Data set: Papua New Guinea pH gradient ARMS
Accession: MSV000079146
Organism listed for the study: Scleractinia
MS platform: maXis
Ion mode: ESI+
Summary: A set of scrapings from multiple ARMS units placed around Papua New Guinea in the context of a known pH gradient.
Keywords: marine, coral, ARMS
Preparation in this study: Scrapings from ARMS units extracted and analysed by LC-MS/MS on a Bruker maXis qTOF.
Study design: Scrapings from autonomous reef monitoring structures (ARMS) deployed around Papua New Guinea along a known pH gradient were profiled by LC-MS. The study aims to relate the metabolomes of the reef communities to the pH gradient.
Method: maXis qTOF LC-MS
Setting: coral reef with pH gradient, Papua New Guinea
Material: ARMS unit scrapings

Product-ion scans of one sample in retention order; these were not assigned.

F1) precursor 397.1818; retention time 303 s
```text
mz 397.1833 abund 1000
mz 211.0112 abund 192
mz 95.0864 abund 172
mz 123.0402 abund 167
mz 284.0510 abund 167
mz 182.1077 abund 160
mz 184.0735 abund 157
mz 109.1008 abund 155
mz 141.0265 abund 152
mz 241.1549 abund 147
mz 287.0845 abund 145
mz 378.2784 abund 142
mz 175.0235 abund 140
mz 176.0280 abund 135
mz 271.1694 abund 135
mz 318.1178 abund 135
mz 219.0685 abund 133
mz 157.0236 abund 128
```

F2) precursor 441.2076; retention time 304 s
```text
mz 441.2066 abund 1000
mz 355.1768 abund 215
mz 339.1999 abund 141
mz 379.1342 abund 141
mz 107.0574 abund 138
mz 171.1172 abund 138
mz 237.1478 abund 136
mz 295.1421 abund 136
mz 327.0969 abund 136
mz 369.2253 abund 136
mz 249.1913 abund 134
mz 325.0859 abund 132
mz 123.0379 abund 130
mz 173.0910 abund 125
mz 186.1015 abund 125
mz 362.0444 abund 125
mz 261.9065 abund 123
mz 316.8872 abund 123
```

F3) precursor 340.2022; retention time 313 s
```text
mz 130.0862 abund 1000
mz 131.0904 abund 194
mz 106.0795 abund 128
mz 222.1189 abund 128
mz 229.1088 abund 120
mz 111.0474 abund 110
mz 143.0877 abund 110
mz 241.1702 abund 105
mz 103.0554 abund 101
mz 188.9083 abund 101
mz 155.0249 abund 99
mz 269.0727 abund 99
mz 230.8914 abund 98
mz 98.0667 abund 96
mz 98.1022 abund 94
mz 240.2347 abund 94
mz 183.0812 abund 93
mz 114.9140 abund 91
```

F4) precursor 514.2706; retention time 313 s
```text
mz 514.2741 abund 1000
mz 457.2612 abund 323
mz 456.7607 abund 295
mz 317.1791 abund 275
mz 260.2086 abund 245
mz 100.1131 abund 240
mz 496.3680 abund 235
mz 494.3557 abund 225
mz 495.3913 abund 193
mz 505.7615 abund 190
mz 396.8638 abund 185
mz 390.2429 abund 180
mz 437.0805 abund 180
mz 447.7559 abund 180
mz 369.1143 abund 167
mz 171.0781 abund 165
mz 351.2651 abund 165
mz 170.9714 abund 160
```

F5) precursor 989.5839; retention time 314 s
```text
mz 670.4638 abund 1000
mz 317.1861 abund 938
mz 430.2695 abund 629
mz 543.3531 abund 599
mz 673.4199 abund 329
mz 544.3618 abund 267
mz 687.1686 abund 222
mz 983.8600 abund 202
mz 273.9555 abund 199
mz 671.4670 abund 199
mz 614.0042 abund 182
mz 801.4905 abund 176
mz 545.3890 abund 169
mz 622.3516 abund 169
mz 674.4095 abund 166
mz 241.1919 abund 160
mz 107.9694 abund 147
mz 354.2692 abund 147
```

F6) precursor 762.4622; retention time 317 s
```text
mz 196.1313 abund 1000
mz 197.1323 abund 260
mz 745.4454 abund 241
mz 746.4312 abund 231
mz 403.1288 abund 188
mz 544.3020 abund 164
mz 391.3209 abund 145
mz 721.2512 abund 140
mz 615.9043 abund 135
mz 365.2322 abund 128
mz 734.9879 abund 128
mz 167.1058 abund 125
mz 473.2010 abund 125
mz 431.2460 abund 123
mz 699.0569 abund 123
mz 699.7990 abund 123
mz 747.4517 abund 123
mz 538.5460 abund 120
```

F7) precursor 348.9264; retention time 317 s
```text
mz 333.2058 abund 1000
mz 296.8918 abund 688
mz 269.1870 abund 660
mz 221.9795 abund 603
mz 123.0799 abund 594
mz 171.1094 abund 575
mz 263.1931 abund 575
mz 147.0812 abund 557
mz 194.9351 abund 557
mz 300.2032 abund 547
mz 209.0786 abund 538
mz 321.1313 abund 538
mz 233.1468 abund 528
mz 237.1171 abund 528
mz 123.0423 abund 519
mz 260.1637 abund 519
mz 329.1769 abund 519
mz 103.0676 abund 509
```

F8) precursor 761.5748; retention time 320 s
```text
mz 321.2780 abund 1000
mz 653.5183 abund 629
mz 689.5282 abund 617
mz 617.4951 abund 583
mz 636.5130 abund 567
mz 175.1448 abund 466
mz 273.1833 abund 466
mz 635.5082 abund 453
mz 654.5236 abund 407
mz 499.4137 abund 396
mz 351.2493 abund 386
mz 707.5519 abund 386
mz 725.5518 abund 386
mz 317.2118 abund 352
mz 333.2443 abund 352
mz 671.5215 abund 339
mz 322.2794 abund 337
mz 163.1495 abund 308
```

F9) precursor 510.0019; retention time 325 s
```text
mz 184.0721 abund 1000
mz 507.2565 abund 399
mz 491.2339 abund 306
mz 492.3662 abund 291
mz 508.2734 abund 226
mz 368.2049 abund 220
mz 158.9647 abund 217
mz 489.6629 abund 214
mz 189.0971 abund 198
mz 371.4504 abund 198
mz 251.1806 abund 195
mz 339.8416 abund 192
mz 357.1909 abund 189
mz 288.9206 abund 186
mz 185.0793 abund 180
mz 282.2826 abund 180
mz 337.2004 abund 180
mz 346.9889 abund 180
```

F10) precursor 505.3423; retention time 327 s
```text
mz 473.3152 abund 1000
mz 505.3456 abund 799
mz 475.3287 abund 397
mz 474.3231 abund 198
mz 374.2248 abund 196
mz 397.2445 abund 190
mz 314.3043 abund 187
mz 274.9941 abund 182
mz 123.0798 abund 179
mz 307.1915 abund 173
mz 379.2658 abund 173
mz 395.0342 abund 173
mz 185.0386 abund 170
mz 344.0516 abund 165
mz 328.0801 abund 159
mz 371.1819 abund 159
mz 424.2487 abund 156
mz 503.3519 abund 156
```

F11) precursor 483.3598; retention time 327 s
```text
mz 281.2583 abund 1000
mz 451.3337 abund 597
mz 452.3362 abund 359
mz 393.2975 abund 201
mz 197.1982 abund 199
mz 282.2580 abund 187
mz 367.2741 abund 182
mz 483.3588 abund 135
mz 137.0964 abund 118
mz 453.3372 abund 101
mz 113.0427 abund 88
mz 481.2937 abund 73
mz 163.0734 abund 69
mz 235.1414 abund 66
mz 353.1103 abund 66
mz 346.1219 abund 64
mz 198.1956 abund 62
mz 434.3470 abund 62
```

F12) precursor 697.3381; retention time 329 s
```text
mz 697.3395 abund 1000
mz 145.0368 abund 133
mz 576.8394 abund 130
mz 158.9622 abund 123
mz 180.1178 abund 121
mz 342.1127 abund 110
mz 366.6828 abund 108
mz 267.1599 abund 107
mz 152.1026 abund 105
mz 492.2603 abund 105
mz 463.2020 abund 103
mz 679.2671 abund 103
mz 150.0673 abund 96
mz 380.1191 abund 94
mz 419.1770 abund 94
mz 287.1485 abund 92
mz 275.1692 abund 91
mz 356.9202 abund 91
```

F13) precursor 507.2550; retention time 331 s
```text
mz 507.2533 abund 1000
mz 345.2487 abund 102
mz 173.1093 abund 96
mz 199.0298 abund 92
mz 491.2319 abund 89
mz 364.1680 abund 86
mz 419.3033 abund 84
mz 505.3651 abund 83
mz 167.1110 abund 82
mz 220.9222 abund 82
mz 233.1468 abund 82
mz 268.9422 abund 82
mz 279.2281 abund 82
mz 156.9687 abund 80
mz 179.1069 abund 77
mz 158.9622 abund 76
mz 359.2061 abund 76
mz 374.1979 abund 73
```

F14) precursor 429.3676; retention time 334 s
```text
mz 429.3725 abund 1000
mz 370.2954 abund 872
mz 116.0721 abund 748
mz 158.0793 abund 632
mz 352.2806 abund 289
mz 371.2776 abund 218
mz 353.2844 abund 194
mz 372.3016 abund 168
mz 219.2088 abund 159
mz 111.1229 abund 152
mz 371.3072 abund 148
mz 159.0901 abund 143
mz 237.2211 abund 141
mz 310.2686 abund 128
mz 215.1420 abund 126
mz 177.0751 abund 121
mz 255.0497 abund 121
mz 121.1035 abund 119
```

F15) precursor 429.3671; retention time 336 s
```text
mz 116.0718 abund 1000
mz 429.3671 abund 512
mz 370.2940 abund 394
mz 158.0791 abund 240
mz 349.0603 abund 225
mz 323.0884 abund 164
mz 215.0806 abund 161
mz 308.2841 abund 161
mz 186.1040 abund 156
mz 219.2126 abund 156
mz 131.0508 abund 151
mz 226.9767 abund 151
mz 123.1217 abund 148
mz 219.1066 abund 148
mz 279.0882 abund 148
mz 361.1395 abund 146
mz 387.8559 abund 146
mz 141.1327 abund 143
```

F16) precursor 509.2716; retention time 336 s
```text
mz 509.2727 abund 1000
mz 123.0224 abund 192
mz 422.8272 abund 175
mz 194.1050 abund 172
mz 295.0939 abund 167
mz 208.1213 abund 162
mz 470.3433 abund 160
mz 97.0701 abund 157
mz 161.0919 abund 154
mz 282.1453 abund 154
mz 104.1229 abund 149
mz 322.1125 abund 149
mz 212.0906 abund 144
mz 304.1294 abund 142
mz 465.2039 abund 142
mz 425.0563 abund 139
mz 220.9306 abund 137
mz 301.1588 abund 137
```

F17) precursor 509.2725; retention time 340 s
```text
mz 509.2719 abund 1000
mz 219.0626 abund 62
mz 203.1104 abund 54
mz 325.1024 abund 54
mz 213.0048 abund 53
mz 348.2357 abund 51
mz 346.0960 abund 50
mz 185.0414 abund 48
mz 322.1557 abund 47
mz 150.1234 abund 46
mz 268.1007 abund 46
mz 231.1273 abund 45
mz 275.2021 abund 45
mz 119.0813 abund 44
mz 377.1102 abund 43
mz 232.9311 abund 42
mz 158.9572 abund 41
mz 380.3674 abund 41
```

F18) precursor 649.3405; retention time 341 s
```text
mz 649.3440 abund 1000
mz 493.1702 abund 217
mz 573.5411 abund 196
mz 221.1412 abund 190
mz 165.0898 abund 187
mz 386.2040 abund 187
mz 551.3215 abund 184
mz 465.7797 abund 181
mz 391.2854 abund 178
mz 551.0973 abund 178
mz 357.1984 abund 169
mz 291.8791 abund 160
mz 107.0862 abund 157
mz 125.0238 abund 157
mz 251.1207 abund 157
mz 299.2006 abund 157
mz 159.1128 abund 154
mz 423.2082 abund 154
```

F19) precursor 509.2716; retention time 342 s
```text
mz 509.2719 abund 1000
mz 170.1181 abund 182
mz 266.1697 abund 137
mz 104.1101 abund 136
mz 423.2085 abund 120
mz 184.0707 abund 106
mz 410.7445 abund 102
mz 411.2448 abund 88
mz 270.1248 abund 84
mz 359.1645 abund 84
mz 507.2350 abund 84
mz 507.3694 abund 83
mz 266.2270 abund 82
mz 115.0805 abund 80
mz 492.2513 abund 79
mz 278.8224 abund 78
mz 281.1035 abund 78
mz 385.7269 abund 78
```

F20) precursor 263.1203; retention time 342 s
```text
mz 261.1302 abund 1000
mz 222.1836 abund 221
mz 158.0652 abund 211
mz 223.0333 abund 202
mz 118.0282 abund 199
mz 130.0216 abund 192
mz 192.0173 abund 192
mz 242.0425 abund 192
mz 133.9771 abund 189
mz 227.0211 abund 180
mz 191.0643 abund 170
mz 132.0102 abund 167
mz 156.9762 abund 167
mz 201.0000 abund 164
mz 145.1015 abund 161
mz 183.0219 abund 158
mz 204.0360 abund 158
mz 149.0590 abund 155
```

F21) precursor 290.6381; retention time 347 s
```text
mz 184.0720 abund 1000
mz 240.0994 abund 577
mz 104.1083 abund 400
mz 198.9670 abund 379
mz 216.9820 abund 341
mz 162.9405 abund 312
mz 265.1273 abund 294
mz 124.9987 abund 282
mz 175.1445 abund 268
mz 168.0667 abund 259
mz 210.9745 abund 259
mz 166.0581 abund 232
mz 160.8193 abund 200
mz 154.9438 abund 194
mz 178.0536 abund 191
mz 128.9775 abund 188
mz 157.1008 abund 185
mz 207.0547 abund 179
```

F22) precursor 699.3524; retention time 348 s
```text
mz 699.3557 abund 1000
mz 147.0811 abund 245
mz 267.2109 abund 238
mz 145.0543 abund 179
mz 201.1650 abund 166
mz 119.0900 abund 145
mz 346.1588 abund 140
mz 243.2546 abund 134
mz 630.2954 abund 132
mz 189.1599 abund 130
mz 377.2221 abund 130
mz 397.1872 abund 130
mz 135.0814 abund 128
mz 129.0577 abund 121
mz 173.1298 abund 121
mz 188.1158 abund 121
mz 297.1351 abund 121
mz 377.2670 abund 119
```

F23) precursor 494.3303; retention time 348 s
```text
mz 184.0727 abund 1000
mz 236.1486 abund 310
mz 125.0002 abund 93
mz 237.1528 abund 66
mz 185.0773 abund 54
mz 405.2500 abund 47
mz 476.3229 abund 42
```

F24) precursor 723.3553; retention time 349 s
```text
mz 723.3572 abund 1000
mz 404.1964 abund 209
mz 370.1704 abund 201
mz 721.3475 abund 173
mz 380.8878 abund 170
mz 208.1186 abund 168
mz 389.1665 abund 168
mz 133.0780 abund 162
mz 351.8736 abund 151
mz 489.3591 abund 145
mz 368.1973 abund 142
mz 322.9277 abund 137
mz 656.4581 abund 137
mz 263.1834 abund 134
mz 186.1259 abund 131
mz 325.1525 abund 131
mz 549.2768 abund 131
mz 710.4051 abund 131
```

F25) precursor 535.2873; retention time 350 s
```text
mz 535.2892 abund 1000
mz 381.2028 abund 76
mz 184.0742 abund 73
mz 259.0758 abund 61
mz 203.0504 abund 48
mz 279.1486 abund 41
mz 383.1827 abund 38
mz 125.0239 abund 36
mz 235.1234 abund 33
mz 271.9863 abund 33
mz 359.7384 abund 33
mz 107.9654 abund 32
mz 166.1349 abund 32
mz 331.1263 abund 31
mz 260.1768 abund 30
mz 338.2003 abund 30
mz 449.2832 abund 30
mz 348.2657 abund 29
```

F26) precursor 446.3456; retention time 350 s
```text
mz 446.3464 abund 1000
mz 236.1487 abund 428
mz 231.1207 abund 175
mz 275.1397 abund 168
mz 221.0378 abund 157
mz 173.0231 abund 151
mz 240.0961 abund 142
mz 107.9680 abund 140
mz 129.0365 abund 140
mz 253.0735 abund 138
mz 428.3400 abund 135
mz 231.0792 abund 133
mz 410.1845 abund 133
mz 220.0684 abund 129
mz 220.1363 abund 129
mz 444.2499 abund 129
mz 173.0571 abund 127
mz 179.0351 abund 124
```

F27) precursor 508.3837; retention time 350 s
```text
mz 104.1080 abund 1000
mz 346.3414 abund 984
mz 310.3015 abund 636
mz 184.0724 abund 497
mz 92.8660 abund 460
mz 328.3216 abund 460
mz 144.0655 abund 449
mz 393.2251 abund 422
mz 373.2941 abund 412
mz 422.7297 abund 396
mz 205.0268 abund 385
mz 426.2971 abund 385
mz 149.1352 abund 353
mz 224.1078 abund 353
mz 117.0725 abund 337
mz 150.0553 abund 337
mz 307.2198 abund 315
mz 335.0782 abund 315
```

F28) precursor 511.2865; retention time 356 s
```text
mz 511.2887 abund 1000
mz 159.1128 abund 87
mz 241.1888 abund 79
mz 184.0780 abund 76
mz 147.1171 abund 61
mz 219.0037 abund 57
mz 341.9398 abund 57
mz 445.2527 abund 57
mz 349.2466 abund 56
mz 149.1375 abund 55
mz 104.1044 abund 53
mz 145.0992 abund 53
mz 327.1833 abund 51
mz 161.1334 abund 50
mz 211.0950 abund 50
mz 199.1598 abund 49
mz 153.0958 abund 47
mz 163.0734 abund 47
```

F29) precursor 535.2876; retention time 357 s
```text
mz 535.2887 abund 1000
mz 104.1075 abund 311
mz 439.1847 abund 170
mz 132.1001 abund 150
mz 158.9649 abund 118
mz 311.2514 abund 115
mz 277.1769 abund 110
mz 108.0481 abund 105
mz 183.0491 abund 104
mz 184.0629 abund 102
mz 533.2989 abund 98
mz 161.0569 abund 94
mz 421.2253 abund 94
mz 236.1315 abund 93
mz 170.9924 abund 91
mz 380.2087 abund 90
mz 208.1159 abund 88
mz 198.0878 abund 87
```

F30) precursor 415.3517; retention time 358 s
```text
mz 115.0870 abund 1000
mz 116.0709 abund 331
mz 116.0931 abund 292
mz 112.0752 abund 187
mz 158.0777 abund 187
mz 110.1077 abund 157
mz 127.1152 abund 139
mz 166.0809 abund 133
mz 380.3144 abund 129
mz 399.2462 abund 129
mz 147.1125 abund 123
mz 125.1350 abund 121
mz 295.0804 abund 119
mz 127.0075 abund 113
mz 183.0758 abund 113
mz 262.9477 abund 113
mz 327.1759 abund 113
mz 163.1445 abund 111
```

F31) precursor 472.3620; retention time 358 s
```text
mz 472.3637 abund 1000
mz 236.1490 abund 165
mz 410.3291 abund 64
mz 312.2608 abund 55
mz 179.0829 abund 51
mz 111.1187 abund 47
mz 200.1291 abund 45
mz 197.0446 abund 43
mz 191.0699 abund 42
mz 470.3430 abund 41
mz 209.0815 abund 40
mz 107.0862 abund 39
mz 144.1009 abund 39
mz 169.0382 abund 39
mz 105.0714 abund 39
mz 154.0773 abund 39
mz 125.0949 abund 37
mz 188.9192 abund 37
```

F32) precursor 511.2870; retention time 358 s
```text
mz 511.2894 abund 1000
mz 104.1087 abund 236
mz 360.6710 abund 136
mz 380.0957 abund 128
mz 185.0414 abund 119
mz 281.0834 abund 119
mz 184.0734 abund 117
mz 381.2217 abund 113
mz 170.0592 abund 111
mz 225.0261 abund 109
mz 273.1491 abund 109
mz 291.1552 abund 109
mz 125.1039 abund 107
mz 221.0139 abund 103
mz 137.1259 abund 102
mz 171.1093 abund 102
mz 345.8628 abund 102
mz 141.0548 abund 98
```

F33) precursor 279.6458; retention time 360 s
```text
mz 184.0738 abund 1000
mz 240.0962 abund 427
mz 124.9995 abund 302
mz 166.0609 abund 299
mz 139.0287 abund 253
mz 131.0014 abund 187
mz 147.1270 abund 119
mz 98.9790 abund 114
mz 189.0368 abund 110
mz 210.9676 abund 109
mz 112.9913 abund 107
mz 225.0768 abund 107
mz 175.0312 abund 105
mz 211.1006 abund 105
mz 123.1151 abund 103
mz 124.0886 abund 103
mz 205.1490 abund 103
mz 271.1388 abund 103
```

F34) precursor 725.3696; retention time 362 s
```text
mz 725.3696 abund 1000
mz 409.0298 abund 117
mz 459.2912 abund 88
mz 457.1101 abund 83
mz 494.1299 abund 78
mz 501.1177 abund 75
mz 537.0047 abund 75
mz 407.2446 abund 73
mz 430.0980 abund 73
mz 517.0762 abund 73
mz 104.1088 abund 70
mz 609.2106 abund 69
mz 391.1990 abund 68
mz 463.3649 abund 68
mz 590.3394 abund 68
mz 595.2333 abund 67
mz 185.1335 abund 65
mz 348.9529 abund 65
```

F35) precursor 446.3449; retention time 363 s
```text
mz 236.1479 abund 1000
mz 446.3513 abund 618
mz 237.1507 abund 177
mz 429.3412 abund 117
mz 428.3411 abund 101
mz 144.1021 abund 83
mz 286.2388 abund 80
mz 285.2428 abund 76
mz 144.1228 abund 53
mz 129.0884 abund 50
mz 185.9821 abund 49
mz 369.1260 abund 49
mz 199.0748 abund 47
mz 237.2060 abund 47
mz 238.1477 abund 47
mz 107.9633 abund 46
mz 270.0139 abund 46
mz 218.1388 abund 46
```

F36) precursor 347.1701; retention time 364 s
```text
mz 219.0992 abund 1000
mz 347.1706 abund 746
mz 275.1534 abund 715
mz 156.0341 abund 688
mz 220.0986 abund 592
mz 228.0479 abund 570
mz 267.1436 abund 526
mz 331.2483 abund 491
mz 266.1501 abund 447
mz 235.1262 abund 386
mz 154.9283 abund 342
mz 131.0000 abund 325
mz 238.1266 abund 320
mz 345.2055 abund 311
mz 170.0307 abund 303
mz 245.1799 abund 303
mz 326.9060 abund 303
mz 147.0285 abund 298
```

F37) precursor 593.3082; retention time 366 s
```text
mz 593.3086 abund 1000
mz 533.2911 abund 301
mz 473.2628 abund 242
mz 532.2532 abund 203
mz 104.1088 abund 197
mz 531.2519 abund 168
mz 506.2404 abund 79
mz 177.0883 abund 72
mz 546.2955 abund 66
mz 134.0784 abund 65
mz 535.2838 abund 62
mz 176.9904 abund 56
mz 474.2725 abund 56
mz 555.2349 abund 54
mz 505.3408 abund 53
mz 585.3594 abund 53
mz 146.9864 abund 50
mz 330.6734 abund 50
```

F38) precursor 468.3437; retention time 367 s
```text
mz 184.0716 abund 1000
mz 104.1074 abund 792
mz 124.9977 abund 284
mz 236.1499 abund 263
mz 441.3053 abund 242
mz 468.3400 abund 242
mz 299.2607 abund 218
mz 165.0923 abund 195
mz 245.1549 abund 187
mz 273.1556 abund 171
mz 274.2125 abund 168
mz 382.2716 abund 168
mz 170.9636 abund 158
mz 183.1000 abund 158
mz 248.1021 abund 158
mz 105.0723 abund 155
mz 466.2994 abund 153
mz 244.0903 abund 150
```

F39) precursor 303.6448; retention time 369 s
```text
mz 212.2323 abund 1000
mz 184.0727 abund 880
mz 104.1056 abund 820
mz 246.1219 abund 820
mz 228.9730 abund 730
mz 212.0966 abund 720
mz 213.0338 abund 670
mz 145.0968 abund 650
mz 203.1757 abund 650
mz 120.0868 abund 640
mz 197.0190 abund 630
mz 220.0505 abund 620
mz 241.2383 abund 620
mz 112.9915 abund 610
mz 180.9574 abund 610
mz 127.0323 abund 590
mz 199.1113 abund 590
mz 213.1065 abund 590
```

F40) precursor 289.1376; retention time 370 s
```text
mz 131.0018 abund 1000
mz 156.0349 abund 411
mz 167.0215 abund 282
mz 105.0720 abund 276
mz 110.0097 abund 263
mz 119.0851 abund 263
mz 168.0720 abund 263
mz 149.0104 abund 261
mz 171.0893 abund 253
mz 107.0883 abund 230
mz 109.0254 abund 221
mz 184.0747 abund 221
mz 133.1030 abund 209
mz 158.9948 abund 209
mz 191.0204 abund 203
mz 124.9936 abund 182
mz 129.0732 abund 182
mz 155.0027 abund 180
```

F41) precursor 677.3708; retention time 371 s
```text
mz 677.3736 abund 1000
mz 515.3276 abund 38
mz 284.0543 abund 25
mz 477.2185 abund 25
mz 347.1773 abund 24
mz 349.6671 abund 23
mz 398.0304 abund 22
mz 524.7388 abund 22
mz 126.9605 abund 22
mz 401.2092 abund 21
mz 149.0986 abund 21
mz 643.9139 abund 21
mz 517.2481 abund 20
mz 333.1682 abund 20
mz 415.2502 abund 20
mz 622.2426 abund 20
mz 169.0797 abund 20
mz 531.3287 abund 20
```

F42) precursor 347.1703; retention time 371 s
```text
mz 289.1547 abund 1000
mz 345.2001 abund 851
mz 233.0909 abund 722
mz 290.1581 abund 356
mz 177.0267 abund 342
mz 307.1572 abund 337
mz 293.0569 abund 212
mz 155.0857 abund 205
mz 174.1399 abund 200
mz 138.0246 abund 183
mz 147.0330 abund 183
mz 287.1553 abund 181
mz 266.1487 abund 178
mz 225.1726 abund 176
mz 275.1476 abund 176
mz 228.0583 abund 173
mz 211.1471 abund 168
mz 258.2317 abund 168
```

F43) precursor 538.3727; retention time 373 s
```text
mz 538.3770 abund 1000
mz 104.1069 abund 506
mz 132.1024 abund 273
mz 211.1152 abund 93
mz 267.2075 abund 86
mz 285.0043 abund 78
mz 358.8403 abund 73
mz 424.4702 abund 73
mz 105.1102 abund 68
mz 359.7986 abund 66
mz 133.1032 abund 65
mz 342.1643 abund 63
mz 358.9761 abund 63
mz 364.2519 abund 63
mz 218.9566 abund 60
mz 376.8591 abund 60
mz 251.1018 abund 59
mz 280.8801 abund 59
```

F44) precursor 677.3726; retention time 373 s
```text
mz 677.3770 abund 1000
mz 415.2408 abund 491
mz 265.2491 abund 345
mz 413.2737 abund 218
mz 177.1017 abund 162
mz 357.2957 abund 155
mz 339.2925 abund 153
mz 351.1336 abund 151
mz 628.0345 abund 144
mz 311.1318 abund 142
mz 275.1197 abund 140
mz 188.0886 abund 133
mz 409.2375 abund 133
mz 345.2007 abund 131
mz 289.1625 abund 129
mz 403.1409 abund 129
mz 474.1843 abund 129
mz 635.2721 abund 129
```

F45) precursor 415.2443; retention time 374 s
```text
mz 150.1257 abund 1000
mz 415.2387 abund 515
mz 291.2402 abund 191
mz 149.1350 abund 188
mz 135.1013 abund 186
mz 133.0665 abund 180
mz 190.1193 abund 180
mz 116.8636 abund 175
mz 120.0802 abund 166
mz 125.0126 abund 158
mz 362.7907 abund 158
mz 327.0968 abund 155
mz 151.1272 abund 147
mz 243.1337 abund 147
mz 225.9825 abund 144
mz 369.2152 abund 144
mz 123.1174 abund 141
mz 194.9406 abund 141
```

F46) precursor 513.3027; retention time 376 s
```text
mz 513.3033 abund 1000
mz 184.0727 abund 186
mz 511.3112 abund 89
mz 277.1634 abund 77
mz 122.1059 abund 67
mz 137.0606 abund 67
mz 136.9279 abund 66
mz 478.3328 abund 66
mz 295.2445 abund 65
mz 237.1660 abund 63
mz 338.2931 abund 63
mz 186.0661 abund 57
mz 293.0566 abund 57
mz 249.1723 abund 56
mz 259.0830 abund 56
mz 320.6785 abund 56
mz 349.1907 abund 56
mz 437.3052 abund 56
```

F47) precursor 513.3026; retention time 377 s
```text
mz 513.3018 abund 1000
mz 457.2741 abund 390
mz 184.0711 abund 185
mz 124.9970 abund 136
mz 436.3565 abund 133
mz 273.1393 abund 130
mz 104.1075 abund 119
mz 321.2416 abund 119
mz 241.1762 abund 111
mz 249.1564 abund 107
mz 331.1737 abund 98
mz 453.2033 abund 95
mz 510.2737 abund 95
mz 198.0930 abund 93
mz 318.3872 abund 93
mz 511.3262 abund 93
mz 289.1516 abund 92
mz 423.1956 abund 90
```

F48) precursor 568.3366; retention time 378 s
```text
mz 184.0725 abund 1000
mz 509.2620 abund 646
mz 482.2918 abund 117
mz 315.1946 abund 114
mz 146.9794 abund 113
mz 104.1075 abund 98
mz 565.3818 abund 90
mz 385.2733 abund 86
mz 185.0749 abund 70
mz 363.2908 abund 70
mz 312.1046 abund 68
mz 413.7059 abund 66
mz 510.2777 abund 66
mz 287.0807 abund 65
mz 105.1060 abund 64
mz 151.0830 abund 64
mz 298.9500 abund 63
mz 271.1166 abund 60
```

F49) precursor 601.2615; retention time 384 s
```text
mz 601.2625 abund 1000
mz 104.1068 abund 128
mz 339.2840 abund 119
mz 427.8641 abund 75
mz 143.0807 abund 74
mz 226.9441 abund 73
mz 324.2526 abund 69
mz 210.1305 abund 67
mz 397.2132 abund 67
mz 347.2414 abund 65
mz 123.1175 abund 64
mz 375.1540 abund 64
mz 123.0866 abund 63
mz 251.1367 abund 62
mz 455.1976 abund 62
mz 466.1195 abund 59
mz 549.2632 abund 59
mz 448.8128 abund 58
```

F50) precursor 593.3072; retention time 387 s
```text
mz 593.3097 abund 1000
mz 533.2838 abund 484
mz 300.9900 abund 235
mz 282.9794 abund 180
mz 411.2853 abund 180
mz 228.9481 abund 170
mz 282.1156 abund 155
mz 146.9815 abund 141
mz 535.2802 abund 141
mz 389.3023 abund 139
mz 529.2740 abund 126
mz 559.2426 abund 124
mz 266.1654 abund 121
mz 367.7049 abund 121
mz 369.2428 abund 114
mz 273.2479 abund 108
mz 318.8814 abund 108
mz 556.3331 abund 105
```

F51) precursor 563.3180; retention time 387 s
```text
mz 563.3204 abund 1000
mz 104.1067 abund 29
mz 132.1018 abund 28
mz 228.9788 abund 23
mz 184.0736 abund 23
mz 219.0392 abund 19
mz 371.1592 abund 18
mz 502.2992 abund 18
mz 281.2272 abund 17
mz 522.3529 abund 17
mz 561.3324 abund 17
mz 462.0166 abund 17
mz 547.3060 abund 17
mz 249.1474 abund 16
mz 491.4529 abund 16
mz 518.0588 abund 16
mz 282.9754 abund 16
mz 379.6772 abund 16
```

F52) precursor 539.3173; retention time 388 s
```text
mz 539.3183 abund 1000
mz 537.3479 abund 343
mz 104.1087 abund 249
mz 269.2268 abund 128
mz 165.0262 abund 105
mz 465.2954 abund 99
mz 143.0926 abund 97
mz 451.4974 abund 97
mz 141.0738 abund 78
mz 505.3279 abund 78
mz 363.0791 abund 77
mz 184.0824 abund 75
mz 121.1009 abund 73
mz 470.2966 abund 73
mz 329.2530 abund 72
mz 323.0746 abund 71
mz 128.0640 abund 70
mz 185.0441 abund 70
```

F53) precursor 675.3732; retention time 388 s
```text
mz 675.3760 abund 1000
mz 348.2336 abund 192
mz 153.0934 abund 137
mz 200.9612 abund 135
mz 392.2666 abund 135
mz 353.1704 abund 129
mz 507.2131 abund 119
mz 594.3113 abund 119
mz 287.1251 abund 115
mz 233.0710 abund 113
mz 578.4995 abund 112
mz 314.1618 abund 110
mz 566.2915 abund 110
mz 581.3751 abund 106
mz 604.2705 abund 106
mz 347.1523 abund 104
mz 369.1834 abund 104
mz 377.2032 abund 102
```

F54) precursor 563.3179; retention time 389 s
```text
mz 563.3212 abund 1000
mz 259.0736 abund 104
mz 184.0733 abund 69
mz 409.8701 abund 68
mz 542.2382 abund 66
mz 207.1151 abund 64
mz 561.3272 abund 64
mz 104.1291 abund 61
mz 203.0283 abund 59
mz 409.3545 abund 59
mz 294.9030 abund 58
mz 377.3192 abund 58
mz 240.1084 abund 57
mz 375.1651 abund 57
mz 401.2617 abund 56
mz 193.2439 abund 55
mz 406.7575 abund 55
mz 417.9720 abund 55
```

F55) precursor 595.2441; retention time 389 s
```text
mz 595.2441 abund 1000
mz 535.2790 abund 276
mz 369.2217 abund 229
mz 282.9762 abund 212
mz 264.9649 abund 197
mz 146.9807 abund 143
mz 184.0718 abund 135
mz 300.9846 abund 134
mz 162.9947 abund 110
mz 529.2511 abund 103
mz 282.1224 abund 93
mz 537.3000 abund 93
mz 123.0446 abund 91
mz 262.9286 abund 91
mz 290.1309 abund 90
mz 457.2379 abund 90
mz 534.0941 abund 90
mz 265.2572 abund 89
```

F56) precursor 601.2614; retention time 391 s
```text
mz 601.2622 abund 1000
mz 221.1530 abund 194
mz 272.1469 abund 168
mz 120.0781 abund 123
mz 181.1234 abund 112
mz 158.1053 abund 106
mz 339.9187 abund 104
mz 349.2355 abund 104
mz 571.2195 abund 104
mz 463.6776 abund 101
mz 104.1108 abund 99
mz 466.2008 abund 99
mz 133.1078 abund 97
mz 323.2175 abund 97
mz 299.1593 abund 95
mz 339.3095 abund 95
mz 530.3425 abund 95
mz 537.2675 abund 95
```

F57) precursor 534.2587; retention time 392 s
```text
mz 534.2593 abund 1000
mz 473.2666 abund 174
mz 474.2397 abund 167
mz 104.1120 abund 153
mz 474.2774 abund 143
mz 146.9811 abund 114
mz 181.0805 abund 95
mz 385.2147 abund 95
mz 532.3105 abund 91
mz 125.1328 abund 88
mz 346.1404 abund 86
mz 471.2952 abund 83
mz 109.1035 abund 81
mz 349.1311 abund 81
mz 362.8967 abund 81
mz 532.3600 abund 80
mz 360.1835 abund 78
mz 256.0646 abund 76
```

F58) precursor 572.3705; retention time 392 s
```text
mz 184.0732 abund 1000
mz 104.1081 abund 202
mz 185.0723 abund 187
mz 98.9842 abund 182
mz 484.3188 abund 177
mz 131.0880 abund 135
mz 572.3685 abund 135
mz 483.3034 abund 130
mz 467.3314 abund 122
mz 397.2246 abund 111
mz 175.1761 abund 107
mz 185.1361 abund 107
mz 370.1202 abund 107
mz 365.2168 abund 104
mz 271.1660 abund 103
mz 255.0942 abund 101
mz 278.1006 abund 99
mz 437.2416 abund 99
```

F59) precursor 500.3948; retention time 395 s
```text
mz 500.3957 abund 1000
mz 236.1460 abund 126
mz 104.1100 abund 123
mz 498.3679 abund 83
mz 184.0733 abund 78
mz 383.2036 abund 68
mz 412.1857 abund 67
mz 404.8168 abund 65
mz 408.2183 abund 63
mz 409.3502 abund 62
mz 125.0950 abund 55
mz 105.1109 abund 55
mz 266.9874 abund 55
mz 344.2067 abund 54
mz 121.1008 abund 53
mz 405.1893 abund 53
mz 162.1116 abund 52
mz 410.2083 abund 52
```

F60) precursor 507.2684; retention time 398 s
```text
mz 195.0008 abund 1000
mz 313.2739 abund 720
mz 104.1080 abund 618
mz 507.2685 abund 462
mz 176.9930 abund 365
mz 322.0807 abund 192
mz 269.0415 abund 190
mz 355.2677 abund 165
mz 489.2675 abund 165
mz 98.9794 abund 161
mz 178.0006 abund 156
mz 160.9330 abund 151
mz 311.2581 abund 151
mz 106.1102 abund 148
mz 347.1372 abund 148
mz 184.0818 abund 136
mz 405.1452 abund 136
mz 451.7263 abund 136
```

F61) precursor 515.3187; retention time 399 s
```text
mz 515.3186 abund 1000
mz 453.2979 abund 272
mz 459.2840 abund 148
mz 454.2970 abund 108
mz 104.1080 abund 97
mz 124.1086 abund 45
mz 455.3033 abund 45
mz 185.0473 abund 39
mz 270.1772 abund 39
mz 193.1027 abund 37
mz 329.8416 abund 36
mz 276.0546 abund 36
mz 176.9877 abund 35
mz 251.1302 abund 35
mz 256.1889 abund 35
mz 304.9111 abund 35
mz 366.2751 abund 35
mz 191.1799 abund 35
```

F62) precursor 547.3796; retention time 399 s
```text
mz 547.3790 abund 1000
mz 184.0717 abund 396
mz 487.2756 abund 238
mz 459.3209 abund 190
mz 406.3438 abund 168
mz 366.1532 abund 165
mz 493.2171 abund 165
mz 219.0891 abund 156
mz 368.3538 abund 156
mz 339.1118 abund 153
mz 279.2214 abund 151
mz 441.1508 abund 141
mz 499.3015 abund 141
mz 512.3306 abund 141
mz 347.6602 abund 134
mz 448.1633 abund 134
mz 291.2572 abund 131
mz 320.0017 abund 131
```

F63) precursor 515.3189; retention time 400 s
```text
mz 515.3193 abund 1000
mz 459.2868 abund 116
mz 453.2988 abund 63
mz 104.1073 abund 36
mz 454.3033 abund 21
mz 353.2652 abund 14
mz 459.3568 abund 13
mz 454.3419 abund 13
mz 455.3011 abund 12
mz 156.0350 abund 11
mz 340.2845 abund 10
mz 403.2644 abund 10
mz 380.1421 abund 10
mz 185.0429 abund 10
mz 354.2738 abund 10
mz 513.3207 abund 9
mz 204.0530 abund 9
mz 363.1886 abund 9
```

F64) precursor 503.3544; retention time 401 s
```text
mz 503.3547 abund 1000
mz 236.1476 abund 811
mz 500.3926 abund 360
mz 237.1513 abund 281
mz 445.2613 abund 198
mz 459.2471 abund 187
mz 367.2162 abund 146
mz 378.2918 abund 135
mz 483.4159 abund 127
mz 265.1305 abund 122
mz 301.2073 abund 122
mz 501.4005 abund 122
mz 305.2238 abund 120
mz 163.1546 abund 116
mz 289.2169 abund 116
mz 445.3027 abund 116
mz 124.9369 abund 114
mz 198.9893 abund 109
```

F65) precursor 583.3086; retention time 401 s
```text
mz 515.3190 abund 1000
mz 265.2496 abund 258
mz 581.3264 abund 217
mz 516.3261 abund 199
mz 339.2906 abund 193
mz 153.1277 abund 156
mz 408.3318 abund 139
mz 513.3334 abund 139
mz 184.0779 abund 137
mz 247.2366 abund 137
mz 580.3766 abund 131
mz 127.1152 abund 129
mz 337.2050 abund 129
mz 161.1096 abund 127
mz 191.0145 abund 127
mz 259.0700 abund 127
mz 151.1467 abund 125
mz 313.2062 abund 125
```

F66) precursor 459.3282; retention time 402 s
```text
mz 459.3268 abund 1000
mz 207.1148 abund 176
mz 329.1298 abund 164
mz 163.1444 abund 150
mz 244.0187 abund 150
mz 295.1520 abund 150
mz 121.1051 abund 139
mz 393.2994 abund 139
mz 248.1208 abund 132
mz 149.0061 abund 127
mz 251.0543 abund 127
mz 249.9581 abund 125
mz 400.3044 abund 125
mz 153.0932 abund 122
mz 176.1308 abund 122
mz 389.2800 abund 120
mz 64.0174 abund 118
mz 219.0948 abund 115
```

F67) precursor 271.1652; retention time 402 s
```text
mz 129.0703 abund 1000
mz 165.0690 abund 505
mz 167.0838 abund 466
mz 128.0628 abund 442
mz 181.0986 abund 413
mz 166.0750 abund 386
mz 172.0869 abund 372
mz 168.0877 abund 352
mz 117.0698 abund 333
mz 119.0865 abund 313
mz 185.0967 abund 311
mz 153.0724 abund 303
mz 115.0555 abund 284
mz 152.0605 abund 241
mz 213.0931 abund 235
mz 143.0858 abund 233
mz 141.0700 abund 204
mz 142.0774 abund 203
```

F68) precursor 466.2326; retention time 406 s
```text
mz 466.2343 abund 1000
mz 430.2560 abund 69
mz 370.2364 abund 61
mz 379.2106 abund 49
mz 378.2206 abund 47
mz 260.1960 abund 38
mz 380.2116 abund 33
mz 163.0047 abund 24
mz 157.0983 abund 22
mz 256.1155 abund 21
mz 95.0497 abund 20
mz 150.8411 abund 20
mz 187.1099 abund 20
mz 249.0748 abund 20
mz 250.1772 abund 19
mz 228.1356 abund 19
mz 250.1313 abund 19
mz 95.0871 abund 18
```

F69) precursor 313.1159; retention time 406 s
```text
mz 155.0835 abund 1000
mz 141.0699 abund 666
mz 115.0544 abund 465
mz 169.0982 abund 456
mz 181.0992 abund 417
mz 168.0889 abund 405
mz 129.0688 abund 373
mz 117.0684 abund 320
mz 154.0746 abund 314
mz 170.1009 abund 299
mz 105.0679 abund 293
mz 131.0857 abund 293
mz 179.0801 abund 284
mz 118.0801 abund 254
mz 143.0840 abund 254
mz 142.0727 abund 251
mz 159.1152 abund 234
mz 128.0621 abund 225
```

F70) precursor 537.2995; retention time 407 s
```text
mz 184.0732 abund 1000
mz 155.0903 abund 774
mz 169.1004 abund 656
mz 211.1468 abund 545
mz 159.1152 abund 521
mz 271.1671 abund 499
mz 104.1098 abund 474
mz 209.1290 abund 455
mz 183.1146 abund 452
mz 157.1024 abund 433
mz 131.0842 abund 427
mz 251.1805 abund 397
mz 119.0851 abund 386
mz 195.1157 abund 336
mz 283.1023 abund 320
mz 167.0862 abund 309
mz 311.1816 abund 303
mz 187.1508 abund 300
```

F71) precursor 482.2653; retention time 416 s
```text
mz 131.0479 abund 1000
mz 408.2325 abund 553
mz 148.0755 abund 479
mz 226.0626 abund 427
mz 166.0406 abund 407
mz 167.0266 abund 352
mz 184.0516 abund 343
mz 202.0640 abund 251
mz 109.0993 abund 246
mz 185.0591 abund 246
mz 244.0765 abund 218
mz 185.0337 abund 213
mz 452.2381 abund 206
mz 123.1169 abund 203
mz 390.2250 abund 201
mz 189.1596 abund 181
mz 119.0813 abund 179
mz 207.1739 abund 176
```

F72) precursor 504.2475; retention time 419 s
```text
mz 504.2492 abund 1000
mz 502.4131 abund 167
mz 176.9919 abund 151
mz 502.3591 abund 92
mz 416.3092 abund 87
mz 152.0559 abund 83
mz 185.1280 abund 74
mz 482.3360 abund 73
mz 316.1577 abund 70
mz 179.2187 abund 69
mz 303.2141 abund 67
mz 434.1978 abund 67
mz 209.0729 abund 65
mz 317.1884 abund 65
mz 179.0826 abund 64
mz 315.1308 abund 63
mz 453.2576 abund 63
mz 468.2871 abund 62
```

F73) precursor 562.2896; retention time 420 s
```text
mz 562.2925 abund 1000
mz 502.2690 abund 636
mz 504.2644 abund 433
mz 503.2798 abund 334
mz 501.2905 abund 197
mz 502.3359 abund 137
mz 466.3000 abund 131
mz 331.2855 abund 119
mz 527.3085 abund 117
mz 113.0677 abund 98
mz 361.2503 abund 95
mz 366.3170 abund 95
mz 220.1066 abund 94
mz 554.3164 abund 94
mz 278.1716 abund 91
mz 298.3475 abund 89
mz 294.1616 abund 88
mz 362.2148 abund 88
```

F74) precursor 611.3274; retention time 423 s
```text
mz 611.3322 abund 1000
mz 329.2120 abund 496
mz 498.2496 abund 371
mz 297.2414 abund 363
mz 428.7366 abund 273
mz 247.1406 abund 266
mz 339.1841 abund 266
mz 345.2485 abund 246
mz 195.1267 abund 242
mz 121.0635 abund 227
mz 293.1451 abund 219
mz 242.9381 abund 215
mz 381.1400 abund 215
mz 437.3258 abund 215
mz 456.2080 abund 215
mz 609.4216 abund 215
mz 215.1828 abund 211
mz 305.1994 abund 211
```
